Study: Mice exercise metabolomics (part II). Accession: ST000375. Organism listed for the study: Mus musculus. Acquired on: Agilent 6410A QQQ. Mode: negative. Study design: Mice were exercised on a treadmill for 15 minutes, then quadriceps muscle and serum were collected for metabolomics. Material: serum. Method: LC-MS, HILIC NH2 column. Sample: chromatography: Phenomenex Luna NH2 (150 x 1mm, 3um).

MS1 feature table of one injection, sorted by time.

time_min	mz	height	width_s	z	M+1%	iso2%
25.24	248.979	1.3e3	31	-	-	-
25.24	395.872	1.1e3	11	-	-	-
25.24	171.143	9.3e2	20	-	-	-
25.24	503.280	8.4e2	67	-	-	-
25.26	162.844	1.1e3	7	-	-	-
25.26	219.852	9.5e2	16	-	-	-
25.26	487.284	8.2e2	29	-	-	-
25.27	283.276	1.6e3	7	-	-	-
25.27	253.029	9.9e2	12	-	-	-
25.29	174.966	3.0e3	9	-	-	-
25.29	261.067	1.8e3	6	-	-	-
25.29	156.958	1.3e3	9	-	-	-
25.29	196.914	1.2e3	9	-	-	-
25.29	325.028	1.2e3	11	-	-	-
25.29	274.889	1.0e3	31	-	-	-
25.31	338.903	1.8e3	28	-	-	-
25.31	116.968	1.1e3	51	-	-	-
25.32	310.908	2.7e3	35	-	-	-
25.32	314.915	2.0e3	6	-	-	-
25.32	332.927	1.8e3	7	-	-	-
25.32	285.107	1.6e3	5	-	-	-
25.32	195.821	1.5e3	14	-	-	-
25.32	193.065	1.0e3	9	-	-	-
25.32	209.077	9.6e2	16	-	-	-
25.32	177.052	9.3e2	8	-	-	-
25.32	395.878	8.7e2	8	-	-	-
25.34	292.903	3.1e3	12	-	-	-
25.34	534.818	9.9e2	9	-	-	-
25.34	475.853	8.5e2	8	-	-	-
25.36	197.818	1.6e3	12	-	-	-
25.36	352.867	1.1e3	18	-	-	-
25.36	143.118	9.9e2	12	-	-	-
25.36	116.973	9.7e2	12	-	-	-
25.37	287.921	2.2e3	15	-	-	-
25.37	259.932	2.1e3	12	-	-	-
25.37	214.924	1.7e3	8	-	-	-
25.37	272.893	1.6e3	9	-	-	-
25.37	157.133	1.4e3	10	-	-	-
25.37	162.849	1.4e3	9	-	-	-
25.37	289.918	9.9e2	20	-	-	-
25.39	335.909	2.3e3	45	-	-	-
25.39	880.024	8.7e2	48	-	-	-
25.41	191.024	1.2e3	10	-	-	-
25.42	370.877	1.1e3	28	-	-	-
25.44	287.916	2.1e3	10	-	-	-
25.44	283.268	1.6e3	10	1	23	-
25.44	272.888	1.5e3	41	-	-	-
25.44	160.847	1.1e3	14	-	-	-
25.46	230.924	9.6e2	8	-	-	-
25.46	194.946	9.4e2	8	-	-	-
25.47	260.923	1.3e3	18	-	-	-
25.47	276.937	1.2e3	26	-	-	-
25.47	325.023	1.2e3	9	-	-	-
25.47	518.851	1.1e3	21	-	-	-
25.49	335.906	2.2e3	40	-	-	-
25.49	156.954	1.5e3	7	-	-	-
25.49	195.815	1.2e3	36	-	-	-
25.51	259.928	1.6e3	7	-	-	-
25.51	338.903	1.5e3	6	-	-	-
25.51	299.824	1.0e3	9	-	-	-
25.54	440.874	1.6e3	22	-	-	-
25.54	214.919	1.6e3	6	-	-	-
25.54	230.919	9.1e2	18	-	-	-
25.54	143.112	8.7e2	10	-	-	-
25.56	285.106	1.4e3	10	-	-	-
25.57	398.872	8.1e2	7	-	-	-
25.59	119.035	2.4e3	46	-	-	-
25.59	197.811	1.8e3	18	-	-	-
25.59	395.871	1.0e3	18	-	-	-
25.59	475.847	8.0e2	20	-	-	-
25.61	257.927	2.5e3	16	-	-	-
25.61	274.884	1.3e3	18	-	-	-
25.61	208.076	1.2e3	19	-	-	-
25.61	248.046	8.2e2	6	-	-	-
25.62	174.960	3.0e3	14	-	-	-
25.62	209.936	2.1e3	4	-	-	-
25.62	432.937	1.1e3	70	-	-	-
25.62	263.057	9.1e2	7	-	-	-
25.64	199.003	2.4e3	10	-	-	-
25.64	487.289	8.8e2	39	-	-	-
25.66	234.925	3.2e3	10	-	-	-
25.69	257.824	1.3e3	22	-	-	-
25.69	209.072	8.7e2	22	-	-	-
25.71	329.930	1.1e3	6	-	-	-
25.72	259.924	1.9e3	11	-	-	-
25.72	299.824	1.3e3	22	-	-	-
25.72	331.924	1.3e3	23	-	-	-
25.72	96.974	1.1e3	21	-	-	-
25.72	143.113	8.6e2	9	-	-	-
25.74	474.852	1.8e3	14	-	-	-
25.74	261.065	1.7e3	4	-	-	-
25.74	313.918	1.5e3	12	-	-	-
25.74	380.915	8.8e2	10	-	-	-
25.74	230.927	8.2e2	12	-	-	-
25.76	354.966	1.8e3	11	-	-	-
25.76	414.885	1.0e3	5	-	-	-
25.76	365.898	8.2e2	38	-	-	-
25.76	219.852	8.0e2	27	-	-	-
25.77	257.930	2.5e3	23	-	-	-
25.77	157.128	1.6e3	41	-	-	-
25.77	59.018	1.0e3	41	-	-	-
25.79	982.997	1.9e3	75	-	-	-
25.79	196.910	1.5e3	29	-	-	-
25.79	285.100	1.4e3	7	-	-	-
25.79	518.860	1.1e3	6	-	-	-
25.79	352.864	1.0e3	9	-	-	-
25.81	601.957	8.6e2	18	-	-	-
25.82	314.911	2.7e3	27	-	-	-
25.82	310.906	2.4e3	33	-	-	-
25.82	197.813	1.9e3	17	-	-	-
25.84	283.270	1.8e3	23	1	24	-
25.84	253.023	1.2e3	34	-	-	-
25.84	116.967	9.3e2	18	-	-	-
25.84	174.063	8.9e2	26	-	-	-
25.87	234.929	2.9e3	13	-	-	-
25.87	338.902	1.8e3	21	-	-	-
25.87	194.911	1.2e3	18	-	-	-
25.89	332.919	2.2e3	31	-	-	-
25.89	311.914	1.7e3	29	-	-	-
25.89	208.077	1.6e3	17	-	-	-
25.89	156.951	1.6e3	22	-	-	-
25.89	194.940	1.1e3	15	-	-	-
25.91	209.939	2.3e3	23	-	-	-
25.91	395.873	1.1e3	28	-	-	-
25.91	398.866	9.9e2	13	-	-	-
25.91	380.910	8.9e2	44	-	-	-
25.91	263.061	8.4e2	14	-	-	-
25.91	198.960	8.2e2	14	-	-	-
25.91	221.848	8.0e2	23	-	-	-
25.92	354.959	1.6e3	55	-	-	-
25.92	366.890	1.4e3	13	-	-	-
25.94	176.051	2.1e3	22	-	-	-
25.94	261.062	1.7e3	18	-	-	-
25.96	325.023	1.3e3	27	-	-	-
25.96	487.287	1.0e3	7	-	-	-
25.97	233.046	9.2e2	13	-	-	-
25.99	440.878	1.8e3	56	-	-	-
25.99	370.871	1.0e3	31	-	-	-
26.01	155.952	2.0e3	22	-	-	-
26.01	248.976	1.5e3	41	-	-	-
26.01	230.921	1.0e3	21	-	-	-
26.01	439.879	9.3e2	12	-	-	-
26.01	199.809	9.1e2	12	-	-	-
26.02	249.044	2.7e3	53	-	-	-
26.02	259.926	1.8e3	12	-	-	-
26.02	255.827	1.3e3	17	-	-	-
26.02	219.854	1.1e3	17	-	-	-
26.02	329.927	1.0e3	15	-	-	-
26.04	248.982	1.3e3	14	-	-	-
26.04	256.246	8.4e2	14	-	-	-
26.04	143.116	8.3e2	14	-	-	-
26.06	257.828	1.3e3	14	-	-	-
26.06	186.979	1.2e3	26	-	-	-
26.06	143.111	1.0e3	14	-	-	-
26.06	293.896	9.1e2	45	-	-	-
26.06	352.864	9.1e2	25	-	-	-
26.07	276.937	1.3e3	19	-	-	-
26.07	177.046	1.1e3	37	-	-	-
26.07	256.241	8.1e2	32	-	-	-
26.09	259.931	1.7e3	10	-	-	-
26.09	197.817	1.7e3	10	-	-	-
26.09	195.820	1.4e3	40	-	-	-
26.09	272.894	1.3e3	7	-	-	-
26.09	198.964	9.6e2	16	-	-	-
26.09	318.894	8.8e2	24	-	-	-
26.09	432.943	8.6e2	10	-	-	-
26.11	186.984	1.3e3	21	-	-	-
26.11	299.828	1.2e3	25	-	-	-
26.12	199.011	2.1e3	16	-	-	-
26.12	311.919	1.6e3	10	-	-	-
26.12	354.965	1.4e3	10	-	-	-
26.12	297.832	1.2e3	10	-	-	-
26.12	96.976	1.2e3	29	-	-	-
26.12	329.932	1.0e3	16	-	-	-
26.12	398.871	9.2e2	12	-	-	-
26.12	456.834	8.5e2	16	-	-	-
26.14	285.104	1.4e3	22	-	-	-
26.14	263.060	8.5e2	9	-	-	-
26.16	276.942	1.6e3	40	-	-	-
26.16	155.956	1.5e3	10	-	-	-
26.16	156.954	1.4e3	11	-	-	-
26.16	162.848	1.3e3	10	-	-	-
26.16	325.029	1.0e3	17	-	-	-
26.16	442.874	9.4e2	65	-	-	-
26.16	174.070	8.8e2	20	-	-	-
26.17	518.854	1.2e3	32	-	-	-
26.19	332.925	2.0e3	32	-	-	-
26.21	310.911	2.5e3	32	-	-	-
26.21	176.053	2.1e3	21	-	-	-
26.21	255.832	1.3e3	14	-	-	-
26.21	193.060	1.2e3	39	-	-	-
26.22	313.914	1.8e3	28	-	-	-
26.22	338.901	1.6e3	22	-	-	-
26.22	214.920	1.5e3	11	1	18	-
26.22	208.077	1.5e3	10	-	-	-
26.22	194.942	1.0e3	7	-	-	-
26.22	370.875	9.4e2	51	-	-	-
26.24	364.896	2.5e3	23	-	-	-
26.24	119.036	2.1e3	32	-	-	-
26.24	287.918	1.8e3	17	-	-	-
